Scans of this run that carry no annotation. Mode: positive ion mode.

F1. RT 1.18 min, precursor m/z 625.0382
[622.0287, 100]
[623.0316, 18]
[540.0059, 12]
[477.9898, 4]
[558.0170, 4]
[475.9938, 3]
[393.9691, 3]
[455.9885, 2]

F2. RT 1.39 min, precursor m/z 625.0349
[622.0290, 100]
[623.0321, 17]
[540.0051, 11]
[477.9889, 4]
[558.0163, 4]
[475.9924, 3]
[393.9709, 2]

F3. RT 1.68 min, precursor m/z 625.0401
[622.0289, 100]
[623.0319, 17]
[540.0051, 11]
[558.0162, 4]
[477.9892, 4]
[475.9935, 2]
[393.9701, 2]

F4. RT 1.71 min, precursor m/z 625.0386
[622.0287, 100]
[623.0319, 18]
[540.0051, 11]
[477.9890, 4]
[558.0167, 4]
[475.9922, 3]
[393.9707, 2]

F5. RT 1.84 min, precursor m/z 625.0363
[622.0289, 100]
[623.0315, 17]
[540.0057, 11]
[477.9890, 4]
[558.0167, 4]
[475.9926, 3]
[393.9695, 2]
[455.9858, 2]

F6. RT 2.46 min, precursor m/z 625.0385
[622.0287, 100]
[623.0320, 17]
[540.0052, 11]
[477.9889, 4]
[558.0167, 4]
[475.9930, 3]
[393.9697, 2]
[455.9880, 2]

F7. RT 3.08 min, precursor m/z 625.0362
[622.0290, 100]
[623.0318, 18]
[540.0060, 12]
[477.9889, 4]
[558.0167, 4]
[475.9926, 3]
[455.9871, 3]
[393.9698, 2]

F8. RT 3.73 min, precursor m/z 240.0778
[125.0146, 100]
[127.0115, 32]
[151.0288, 13]
[179.0623, 10]
[163.0315, 10]
[153.0681, 9]
[207.0552, 7]
[141.0075, 6]
[158.0942, 6]
[154.0761, 6]
[130.0703, 6]
[194.0715, 6]
[128.0603, 6]
[165.0096, 5]

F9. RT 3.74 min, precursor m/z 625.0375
[622.0287, 100]
[623.0314, 17]
[540.0054, 11]
[477.9885, 4]
[558.0168, 4]
[475.9937, 2]

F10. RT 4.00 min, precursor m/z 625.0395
[622.0291, 100]
[623.0323, 18]
[540.0056, 11]
[477.9892, 4]
[558.0178, 4]
[475.9927, 3]
[393.9687, 2]

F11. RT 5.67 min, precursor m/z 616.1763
[616.1768, 100]
[540.0059, 46]
[557.1570, 39]
[477.9891, 37]
[393.9720, 29]
[558.0149, 23]
[455.9846, 16]
[475.9924, 14]
[558.1723, 12]
[415.9767, 10]
[413.9753, 10]
[614.1953, 10]
[349.9702, 8]
[291.9400, 8]

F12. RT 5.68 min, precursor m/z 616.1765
[616.1783, 100]
[557.1638, 54]
[540.0018, 40]
[477.9852, 17]
[393.9703, 17]
[475.9953, 16]
[558.0110, 15]
[558.1697, 13]
[455.9919, 11]
[331.9550, 10]
[289.9362, 9]
[351.9638, 7]

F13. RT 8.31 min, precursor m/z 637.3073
[581.2429, 100]
[637.3058, 35]
[582.2468, 29]
[393.0870, 29]
[525.1782, 27]
[337.0251, 23]
[469.1115, 6]
[239.0472, 6]
[526.1821, 5]
[147.1137, 4]
[583.2524, 4]
[394.0800, 2]
[141.0689, 2]
[338.0321, 2]

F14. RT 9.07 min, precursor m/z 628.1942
[355.0685, 100]
[223.0617, 69]
[356.0714, 44]
[299.0614, 44]
[285.0099, 42]
[359.0275, 27]
[225.0425, 27]
[357.0693, 25]
[371.0993, 25]
[281.0479, 24]
[300.0609, 17]
[266.9966, 15]
[361.0269, 13]
[429.0866, 13]

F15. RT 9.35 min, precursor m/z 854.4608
[305.9796, 100]
[854.4604, 39]
[306.9827, 22]
[303.9845, 9]
[184.0718, 6]
[307.9764, 6]
[549.5006, 3]
[146.9819, 3]
[852.4633, 2]
[104.1072, 2]

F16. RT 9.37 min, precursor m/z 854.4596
[305.9795, 100]
[854.4604, 42]
[306.9822, 17]
[104.1067, 7]
[307.9797, 7]
[303.9846, 5]
[549.4826, 4]
[184.0720, 4]
[550.4890, 2]
[852.4631, 2]

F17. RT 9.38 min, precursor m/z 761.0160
[184.0721, 100]
[476.3133, 41]
[478.3286, 35]
[477.3171, 21]
[549.4877, 16]
[479.3329, 13]
[185.0747, 10]
[496.2344, 8]
[146.9797, 7]
[550.4899, 6]
[757.5457, 6]
[758.5616, 4]
[86.0984, 4]
[494.2126, 3]

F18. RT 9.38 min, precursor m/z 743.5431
[184.0723, 100]
[146.9817, 14]
[695.4614, 11]
[732.5619, 11]
[478.3312, 9]
[571.4673, 8]
[185.0766, 8]
[696.4633, 7]
[728.5157, 7]
[476.3160, 7]
[733.5618, 6]
[601.5200, 5]
[549.4879, 5]
[450.3022, 5]

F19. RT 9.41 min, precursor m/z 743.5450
[184.0726, 100]
[146.9807, 14]
[695.4637, 13]
[478.3305, 12]
[732.5574, 12]
[571.4703, 11]
[185.0749, 8]
[549.4901, 7]
[733.5628, 6]
[450.3004, 5]
[728.5186, 5]
[696.4662, 5]
[601.5212, 4]
[476.3169, 4]

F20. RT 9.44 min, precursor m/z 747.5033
[184.0723, 100]
[478.3298, 21]
[450.2953, 19]
[146.9817, 18]
[476.3121, 16]
[549.4871, 13]
[696.4721, 8]
[479.3324, 7]
[550.4965, 7]
[523.4740, 6]
[571.4683, 6]
[732.5557, 6]
[387.2882, 5]
[451.3018, 4]

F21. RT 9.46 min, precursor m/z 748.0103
[184.0725, 100]
[478.3303, 46]
[476.3123, 35]
[450.2992, 20]
[549.4918, 14]
[477.3185, 13]
[571.4733, 12]
[385.2732, 10]
[185.0790, 10]
[387.2852, 9]
[523.4753, 9]
[359.2534, 9]
[550.4899, 8]
[146.9784, 7]

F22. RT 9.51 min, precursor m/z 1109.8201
[184.0727, 100]
[754.5347, 77]
[732.5517, 51]
[755.5430, 30]
[695.4594, 24]
[733.5594, 19]
[146.9792, 12]
[728.5174, 12]
[571.4680, 10]
[696.4708, 10]
[185.0767, 9]
[549.4851, 8]
[756.5380, 7]
[572.4817, 5]

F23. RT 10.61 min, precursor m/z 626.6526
[623.0316, 100]
[624.0341, 61]
[541.0092, 11]
[625.0363, 10]
[559.0157, 9]
[478.9884, 7]
[190.9010, 7]
[622.0298, 6]
[542.0151, 5]
[539.9974, 5]
[416.9886, 4]
[476.9998, 4]
[624.3723, 3]
[414.9747, 3]

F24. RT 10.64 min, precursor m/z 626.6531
[623.0321, 100]
[624.0299, 74]
[190.9009, 18]
[541.0110, 17]
[625.0377, 10]
[478.9935, 9]
[559.0139, 8]
[622.0251, 8]
[477.9920, 5]
[542.0190, 5]
[479.9963, 5]
[456.9889, 5]
[415.9771, 4]
[332.9515, 4]

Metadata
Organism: Mus musculus
Acquired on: maXis
Study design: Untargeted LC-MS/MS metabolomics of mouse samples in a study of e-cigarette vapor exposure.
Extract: methanol
Method: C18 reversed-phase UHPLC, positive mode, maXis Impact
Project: SEED - - E-cig
Keywords: E-cig vapor, mouse, untargeted, metabolome
